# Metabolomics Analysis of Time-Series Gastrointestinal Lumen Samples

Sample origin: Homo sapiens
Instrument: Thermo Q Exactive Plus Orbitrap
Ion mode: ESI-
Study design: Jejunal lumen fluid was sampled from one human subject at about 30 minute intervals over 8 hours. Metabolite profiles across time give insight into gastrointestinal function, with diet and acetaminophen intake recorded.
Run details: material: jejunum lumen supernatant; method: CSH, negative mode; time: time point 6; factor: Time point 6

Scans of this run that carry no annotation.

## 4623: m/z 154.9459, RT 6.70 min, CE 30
ion 70.0431: 1;
ion 72.9914: 6;
ion 91.8661: 1;
ion 154.9458: 100

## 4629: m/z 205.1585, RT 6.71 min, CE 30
ion 109.9449: 1;
ion 125.0250: 2;
ion 205.1585: 100

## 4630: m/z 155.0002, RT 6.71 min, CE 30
ion 72.9914: 100;
ion 80.3086: 20;
ion 101.8690: 20;
ion 109.2254: 18;
ion 111.4807: 18;
ion 144.3391: 19

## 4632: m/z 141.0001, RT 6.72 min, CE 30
ion 112.0734: 100

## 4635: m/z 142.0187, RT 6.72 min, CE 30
ion 75.9871: 100;
ion 77.1064: 84;
ion 94.1174: 88;
ion 99.0975: 89

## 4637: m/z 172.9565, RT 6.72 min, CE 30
ion 76.9684: 2;
ion 154.9458: 100;
ion 154.9768: 1;
ion 172.9564: 21

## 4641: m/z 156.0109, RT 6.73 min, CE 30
ion 78.9717: 2;
ion 79.9795: 3;
ion 92.0490: 47;
ion 156.0109: 100

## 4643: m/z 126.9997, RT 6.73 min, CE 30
ion 74.5515: 100

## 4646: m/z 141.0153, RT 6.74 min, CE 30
ion 93.5762: 96;
ion 93.7328: 100;
ion 98.6698: 91

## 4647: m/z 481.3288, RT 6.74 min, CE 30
ion 152.7439: 98;
ion 200.4950: 95;
ion 207.2125: 100;
ion 391.2363: 85;
ion 446.3857: 87

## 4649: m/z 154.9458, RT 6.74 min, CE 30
ion 71.3257: 1;
ion 72.9913: 5;
ion 154.9458: 100

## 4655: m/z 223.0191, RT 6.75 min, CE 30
ion 116.9711: 5;
ion 141.0153: 100;
ion 177.2154: 4

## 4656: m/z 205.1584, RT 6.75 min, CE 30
ion 127.9881: 1;
ion 164.0526: 1;
ion 205.1584: 100

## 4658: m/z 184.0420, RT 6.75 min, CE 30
ion 76.9684: 7;
ion 94.9790: 3;
ion 115.0280: 2;
ion 166.0308: 8;
ion 184.0420: 100

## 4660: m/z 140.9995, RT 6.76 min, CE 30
ion 72.3590: 81;
ion 73.5995: 68;
ion 82.7765: 77;
ion 90.0235: 72;
ion 112.0453: 68;
ion 113.1597: 100;
ion 121.9579: 83

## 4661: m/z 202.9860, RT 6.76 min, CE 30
ion 109.0902: 8;
ion 160.9759: 49;
ion 174.9912: 100;
ion 202.9868: 36

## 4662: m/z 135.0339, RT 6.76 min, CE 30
ion 89.6987: 98;
ion 90.0021: 100

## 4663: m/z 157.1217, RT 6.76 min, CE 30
ion 75.0071: 6;
ion 93.0519: 9;
ion 98.9375: 19;
ion 113.0955: 4;
ion 113.9248: 73;
ion 126.8683: 2;
ion 157.1219: 100

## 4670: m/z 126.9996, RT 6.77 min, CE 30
ion 74.5308: 100

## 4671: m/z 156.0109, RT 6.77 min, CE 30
ion 78.9718: 4;
ion 79.9796: 4;
ion 85.0203: 1;
ion 92.0490: 54;
ion 156.0109: 100

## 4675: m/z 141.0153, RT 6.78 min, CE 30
ion 70.1565: 82;
ion 73.2865: 80;
ion 86.2306: 77;
ion 102.5841: 100;
ion 107.7829: 81;
ion 130.6699: 89;
ion 137.1977: 82

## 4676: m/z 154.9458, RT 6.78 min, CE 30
ion 72.9913: 6;
ion 86.2640: 1;
ion 136.2791: 1;
ion 154.9459: 100

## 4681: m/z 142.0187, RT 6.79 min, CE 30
ion 86.8478: 100;
ion 87.9980: 96;
ion 88.3208: 97;
ion 101.8227: 93;
ion 122.6499: 97

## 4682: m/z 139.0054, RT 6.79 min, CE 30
ion 96.9585: 100;
ion 123.4575: 4;
ion 139.0057: 29

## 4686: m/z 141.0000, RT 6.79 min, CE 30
ion 88.6632: 84;
ion 89.6650: 86;
ion 132.7783: 89;
ion 137.0595: 100

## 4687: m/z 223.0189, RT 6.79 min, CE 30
ion 83.9727: 5;
ion 141.0154: 100;
ion 196.9177: 29;
ion 198.1622: 4;
ion 204.9960: 4

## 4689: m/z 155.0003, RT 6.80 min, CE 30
ion 72.9914: 100;
ion 73.0281: 19;
ion 81.0483: 21

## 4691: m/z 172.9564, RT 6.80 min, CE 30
ion 76.9683: 2;
ion 154.9458: 100;
ion 154.9835: 1;
ion 172.9565: 21

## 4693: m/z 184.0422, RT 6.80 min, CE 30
ion 76.9685: 3;
ion 94.9790: 2;
ion 166.0315: 9;
ion 179.8403: 2;
ion 184.0422: 100

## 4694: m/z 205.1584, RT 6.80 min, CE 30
ion 113.0508: 2;
ion 146.0565: 1;
ion 203.1449: 2;
ion 205.1586: 100

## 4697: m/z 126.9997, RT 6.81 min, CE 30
ion 96.4855: 100;
ion 98.7796: 95

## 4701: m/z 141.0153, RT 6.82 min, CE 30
ion 71.3843: 100;
ion 72.9926: 78;
ion 81.2440: 87;
ion 83.2697: 81;
ion 87.9825: 84;
ion 105.4007: 87;
ion 115.5487: 84;
ion 120.9618: 92

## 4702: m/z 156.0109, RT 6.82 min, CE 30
ion 73.0978: 1;
ion 78.9717: 3;
ion 79.9795: 3;
ion 88.0380: 1;
ion 92.0490: 44;
ion 156.0110: 100

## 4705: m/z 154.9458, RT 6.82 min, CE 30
ion 72.9915: 7;
ion 101.4630: 1;
ion 151.5414: 1;
ion 154.9458: 100

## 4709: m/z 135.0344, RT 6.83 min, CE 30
ion 86.2865: 90;
ion 89.6170: 100;
ion 92.3142: 98;
ion 97.4017: 86;
ion 110.1953: 100;
ion 132.8238: 94

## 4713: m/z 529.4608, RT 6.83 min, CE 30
ion 267.2681: 2;
ion 529.4608: 100

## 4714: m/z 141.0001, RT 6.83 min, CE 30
ion 70.3919: 86;
ion 84.6060: 97;
ion 88.4859: 92;
ion 90.7107: 87;
ion 91.5806: 86;
ion 103.4066: 91;
ion 111.5745: 83;
ion 123.8483: 100

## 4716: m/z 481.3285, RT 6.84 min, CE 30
ion 106.8812: 100;
ion 203.1529: 96;
ion 250.2704: 84;
ion 449.3068: 82;
ion 454.3620: 77;
ion 457.0971: 77

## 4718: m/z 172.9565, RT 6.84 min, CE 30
ion 76.9684: 2;
ion 154.9458: 100;
ion 172.9565: 18

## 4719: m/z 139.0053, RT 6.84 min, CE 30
ion 70.7928: 5;
ion 96.9584: 100;
ion 98.5617: 5;
ion 106.0754: 5;
ion 139.0056: 35

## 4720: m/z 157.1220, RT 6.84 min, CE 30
ion 75.0071: 6;
ion 89.0228: 4;
ion 92.0493: 4;
ion 93.0524: 6;
ion 98.9375: 28;
ion 113.0960: 6;
ion 113.9247: 91;
ion 157.1220: 100

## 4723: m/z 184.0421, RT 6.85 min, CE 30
ion 76.9684: 6;
ion 94.9790: 3;
ion 153.0878: 2;
ion 166.0313: 9;
ion 184.0420: 100

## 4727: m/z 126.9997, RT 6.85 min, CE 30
ion 126.9034: 100

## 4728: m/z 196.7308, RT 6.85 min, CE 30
ion 99.0857: 55;
ion 102.0638: 53;
ion 154.9455: 96;
ion 176.9272: 100

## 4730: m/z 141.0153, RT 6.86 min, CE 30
ion 91.5850: 96;
ion 107.4043: 100

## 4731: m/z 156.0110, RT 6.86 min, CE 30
ion 78.9718: 3;
ion 79.9795: 3;
ion 92.0490: 47;
ion 156.0109: 100

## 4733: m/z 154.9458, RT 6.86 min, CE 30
ion 72.9916: 5;
ion 118.2559: 1;
ion 126.5586: 1;
ion 141.5246: 1;
ion 154.9458: 100

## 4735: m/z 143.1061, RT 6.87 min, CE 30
ion 77.7908: 21;
ion 77.9421: 25;
ion 87.6827: 27;
ion 143.1056: 100

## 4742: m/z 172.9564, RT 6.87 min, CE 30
ion 76.9684: 2;
ion 154.9458: 100;
ion 172.9565: 19

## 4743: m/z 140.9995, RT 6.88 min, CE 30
ion 83.4610: 78;
ion 130.4576: 100

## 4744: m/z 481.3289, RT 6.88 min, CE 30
ion 203.1480: 100;
ion 262.9238: 80;
ion 379.1143: 91;
ion 443.7716: 81

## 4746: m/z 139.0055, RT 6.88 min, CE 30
ion 71.0069: 4;
ion 92.6548: 4;
ion 96.9586: 100;
ion 139.0057: 28

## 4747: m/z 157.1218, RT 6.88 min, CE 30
ion 75.0071: 11;
ion 93.0524: 11;
ion 96.9744: 3;
ion 98.9374: 19;
ion 113.9246: 91;
ion 157.1218: 100

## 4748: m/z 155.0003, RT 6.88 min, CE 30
ion 72.9912: 100;
ion 132.8454: 21;
ion 143.8408: 22

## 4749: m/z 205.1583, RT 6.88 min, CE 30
ion 74.8741: 1;
ion 75.0695: 1;
ion 98.0480: 2;
ion 102.1269: 1;
ion 205.1585: 100

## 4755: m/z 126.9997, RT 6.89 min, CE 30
ion 87.7497: 100

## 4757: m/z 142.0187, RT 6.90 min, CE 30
ion 72.4882: 93;
ion 77.8408: 92;
ion 78.2576: 91;
ion 84.5279: 100;
ion 101.8738: 93

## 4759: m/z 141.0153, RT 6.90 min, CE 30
ion 81.5629: 100;
ion 91.4307: 98;
ion 121.8234: 99

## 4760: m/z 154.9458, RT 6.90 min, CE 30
ion 72.9914: 6;
ion 119.3138: 1;
ion 122.9821: 2;
ion 154.9458: 100

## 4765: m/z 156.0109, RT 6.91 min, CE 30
ion 78.9720: 1;
ion 79.9795: 3;
ion 92.0489: 46;
ion 156.0109: 100

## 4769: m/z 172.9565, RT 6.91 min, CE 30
ion 76.9684: 2;
ion 154.9149: 1;
ion 154.9458: 100;
ion 172.9564: 19

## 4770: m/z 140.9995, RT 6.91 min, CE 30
ion 91.7896: 100;
ion 107.3840: 97

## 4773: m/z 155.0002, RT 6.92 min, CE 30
ion 72.9914: 100;
ion 73.6729: 18;
ion 79.9418: 20;
ion 99.4883: 24;
ion 104.3732: 20

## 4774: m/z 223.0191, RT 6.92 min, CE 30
ion 83.9778: 4;
ion 130.8607: 4;
ion 141.0155: 100

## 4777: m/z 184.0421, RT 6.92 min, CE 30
ion 76.9685: 6;
ion 94.9792: 3;
ion 166.0313: 11;
ion 184.0420: 100

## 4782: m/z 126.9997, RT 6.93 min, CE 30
ion 73.5879: 100;
ion 119.3517: 98

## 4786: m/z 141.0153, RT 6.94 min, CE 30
ion 110.4258: 100;
ion 126.0675: 98;
ion 132.4971: 90

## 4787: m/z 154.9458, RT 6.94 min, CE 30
ion 72.9915: 3;
ion 88.6309: 1;
ion 92.6023: 2;
ion 123.7862: 1;
ion 154.9457: 100

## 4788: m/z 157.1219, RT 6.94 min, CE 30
ion 75.0071: 6;
ion 75.9829: 3;
ion 89.0229: 3;
ion 93.0526: 11;
ion 96.9752: 3;
ion 98.9380: 17;
ion 113.0962: 4;
ion 113.9246: 75;
ion 114.9324: 4;
ion 157.1218: 100

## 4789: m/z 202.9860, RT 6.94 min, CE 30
ion 132.9808: 8;
ion 160.9754: 48;
ion 174.9911: 100;
ion 202.9859: 34

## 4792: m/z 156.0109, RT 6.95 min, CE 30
ion 78.9716: 2;
ion 79.9795: 4;
ion 92.0490: 50;
ion 141.1230: 1;
ion 156.0109: 100

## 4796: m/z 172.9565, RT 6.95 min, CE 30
ion 76.9683: 2;
ion 154.9150: 1;
ion 154.9458: 100;
ion 172.9564: 20

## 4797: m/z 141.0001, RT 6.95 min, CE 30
ion 70.2266: 80;
ion 70.3091: 96;
ion 74.3066: 98;
ion 93.8725: 78;
ion 101.0159: 100;
ion 114.1822: 87;
ion 118.8895: 88

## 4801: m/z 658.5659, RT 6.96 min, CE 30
ion 73.7516: 78;
ion 201.7147: 100;
ion 291.9399: 74

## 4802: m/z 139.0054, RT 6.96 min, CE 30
ion 79.2519: 4;
ion 96.9585: 100;
ion 139.0053: 32

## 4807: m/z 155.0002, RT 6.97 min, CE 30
ion 72.9913: 100;
ion 79.9556: 22;
ion 102.5407: 18

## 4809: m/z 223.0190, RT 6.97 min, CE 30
ion 95.3238: 4;
ion 141.0153: 100;
ion 141.8691: 3

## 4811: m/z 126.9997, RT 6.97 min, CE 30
ion 96.5494: 100;
ion 104.2859: 96

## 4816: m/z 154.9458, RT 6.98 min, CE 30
ion 72.9914: 6;
ion 154.9458: 100

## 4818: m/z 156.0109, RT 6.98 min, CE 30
ion 78.9719: 4;
ion 79.9795: 4;
ion 92.0490: 47;
ion 101.9889: 1;
ion 141.8893: 1;
ion 156.0109: 100

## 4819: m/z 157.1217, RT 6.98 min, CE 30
ion 75.0070: 14;
ion 89.0223: 3;
ion 93.0523: 6;
ion 96.9747: 4;
ion 98.9374: 18;
ion 113.0957: 3;
ion 113.9246: 81;
ion 157.1218: 100

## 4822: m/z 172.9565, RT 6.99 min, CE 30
ion 76.9685: 2;
ion 154.9458: 100;
ion 154.9769: 1;
ion 172.9564: 21

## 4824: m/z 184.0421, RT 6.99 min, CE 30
ion 76.9685: 4;
ion 94.9790: 3;
ion 166.0314: 8;
ion 169.0947: 2;
ion 182.0247: 2;
ion 184.0421: 100

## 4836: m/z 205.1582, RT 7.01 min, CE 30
ion 203.1441: 2;
ion 205.1584: 100

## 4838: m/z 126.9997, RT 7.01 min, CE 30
ion 73.7786: 100;
ion 86.3290: 92

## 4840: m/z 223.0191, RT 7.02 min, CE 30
ion 100.0192: 4;
ion 116.9708: 5;
ion 141.0152: 100

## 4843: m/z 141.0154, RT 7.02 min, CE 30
ion 76.3181: 100;
ion 86.8217: 78;
ion 92.9063: 79;
ion 102.0399: 90;
ion 110.3236: 90;
ion 128.5802: 87

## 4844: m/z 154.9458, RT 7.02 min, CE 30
ion 72.9914: 7;
ion 92.0481: 1;
ion 134.0787: 1;
ion 154.9458: 100

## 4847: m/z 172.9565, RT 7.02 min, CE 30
ion 76.9685: 2;
ion 154.9458: 100;
ion 172.9563: 20

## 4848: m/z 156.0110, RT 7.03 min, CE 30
ion 78.9717: 2;
ion 79.9795: 3;
ion 92.0490: 43;
ion 110.9394: 1;
ion 156.0109: 100

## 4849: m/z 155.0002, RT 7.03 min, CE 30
ion 72.9913: 100;
ion 75.2731: 27;
ion 99.2316: 25;
ion 102.1813: 22;
ion 105.4948: 25;
ion 148.8227: 26

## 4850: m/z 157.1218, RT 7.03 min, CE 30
ion 75.0074: 5;
ion 89.0228: 4;
ion 93.0524: 11;
ion 96.9749: 5;
ion 98.9378: 19;
ion 113.0954: 4;
ion 113.9246: 80;
ion 157.1219: 100

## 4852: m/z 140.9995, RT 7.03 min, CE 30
ion 72.0256: 83;
ion 79.9294: 100;
ion 83.9663: 78;
ion 84.9269: 69;
ion 96.0177: 68;
ion 98.9278: 78;
ion 106.0197: 85;
ion 131.9598: 77;
ion 133.9927: 93;
ion 139.1756: 76

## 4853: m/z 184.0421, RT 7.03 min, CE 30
ion 76.9683: 8;
ion 94.9787: 3;
ion 166.0321: 9;
ion 184.0421: 100

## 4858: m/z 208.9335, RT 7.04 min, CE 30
ion 76.9685: 11;
ion 126.9999: 100;
ion 133.1317: 10;
ion 141.0153: 16

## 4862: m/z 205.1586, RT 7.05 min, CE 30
ion 77.8690: 1;
ion 87.7647: 1;
ion 89.4133: 1;
ion 91.9417: 1;
ion 101.2321: 1;
ion 155.2874: 1;
ion 205.1584: 100

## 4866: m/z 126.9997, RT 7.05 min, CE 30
ion 125.1898: 100

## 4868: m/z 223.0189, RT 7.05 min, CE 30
ion 99.0048: 5;
ion 106.3668: 4;
ion 141.0154: 100;
ion 175.7073: 4;
ion 201.6208: 6

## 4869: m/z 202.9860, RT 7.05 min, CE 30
ion 132.9805: 9;
ion 160.9747: 35;
ion 174.9911: 100;
ion 202.9859: 31

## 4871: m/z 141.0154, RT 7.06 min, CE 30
ion 83.1665: 98;
ion 97.1348: 100;
ion 109.7680: 91;
ion 122.4864: 90;
ion 138.7528: 87

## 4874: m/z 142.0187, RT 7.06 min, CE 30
ion 73.0374: 100;
ion 73.4493: 100

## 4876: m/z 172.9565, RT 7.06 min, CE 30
ion 76.9683: 2;
ion 154.9152: 1;
ion 154.9458: 100;
ion 172.9565: 21

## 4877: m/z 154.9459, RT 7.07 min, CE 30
ion 70.3791: 1;
ion 72.9916: 8;
ion 74.7224: 1;
ion 100.2505: 1;
ion 104.7170: 1;
ion 108.6602: 1;
ion 110.4283: 1;
ion 120.5502: 1;
ion 154.9459: 100

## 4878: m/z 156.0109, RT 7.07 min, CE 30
ion 78.9717: 1;
ion 79.9795: 3;
ion 92.0490: 46;
ion 129.9184: 1;
ion 156.0110: 100

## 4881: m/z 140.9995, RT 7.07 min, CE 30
ion 79.9976: 100;
ion 97.6167: 82;
ion 127.1757: 92

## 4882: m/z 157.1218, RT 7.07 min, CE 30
ion 75.0072: 5;
ion 93.0526: 13;
ion 98.9377: 15;
ion 113.0951: 3;
ion 113.9246: 65;
ion 157.1220: 100

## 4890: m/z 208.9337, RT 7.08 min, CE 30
ion 126.9994: 100;
ion 154.9471: 19;
ion 172.9568: 18

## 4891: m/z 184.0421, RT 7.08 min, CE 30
ion 76.9682: 4;
ion 84.9247: 2;
ion 86.9179: 2;
ion 94.9791: 7;
ion 166.0313: 12;
ion 184.0421: 100

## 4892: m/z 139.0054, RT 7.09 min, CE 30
ion 96.9585: 100;
ion 123.6473: 5;
ion 135.3125: 5;
ion 139.0053: 36

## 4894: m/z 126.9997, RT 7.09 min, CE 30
ion 70.1582: 85;
ion 75.6171: 100

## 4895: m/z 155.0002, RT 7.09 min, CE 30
ion 72.9913: 100;
ion 91.7557: 22;
ion 135.6560: 22

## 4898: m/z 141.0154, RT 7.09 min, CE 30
ion 89.6193: 90;
ion 95.6087: 100

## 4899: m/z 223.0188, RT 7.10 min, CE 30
ion 99.0046: 4;
ion 141.0152: 100;
ion 213.9765: 3

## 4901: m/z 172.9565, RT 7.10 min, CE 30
ion 76.9682: 2;
ion 154.9152: 1;
ion 154.9458: 100;
ion 154.9856: 1;
ion 172.9564: 21

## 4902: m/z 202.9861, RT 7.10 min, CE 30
ion 130.1046: 6;
ion 132.9803: 11;
ion 160.9753: 33;
ion 174.9909: 100;
ion 202.9857: 32

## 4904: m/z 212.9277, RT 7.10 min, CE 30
ion 92.0488: 12;
ion 93.0523: 23;
ion 136.0421: 16;
ion 137.0457: 11;
ion 140.9999: 15;
ion 142.0032: 20;
ion 147.0992: 47;
ion 149.1151: 100;
ion 156.0106: 10;
ion 157.0145: 16

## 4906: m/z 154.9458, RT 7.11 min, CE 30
ion 72.9914: 2;
ion 80.7053: 1;
ion 113.4971: 1;
ion 137.2181: 1;
ion 144.6396: 1;
ion 154.9458: 100

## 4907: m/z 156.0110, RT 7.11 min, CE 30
ion 78.9718: 3;
ion 79.9796: 3;
ion 92.0490: 45;
ion 156.0109: 100
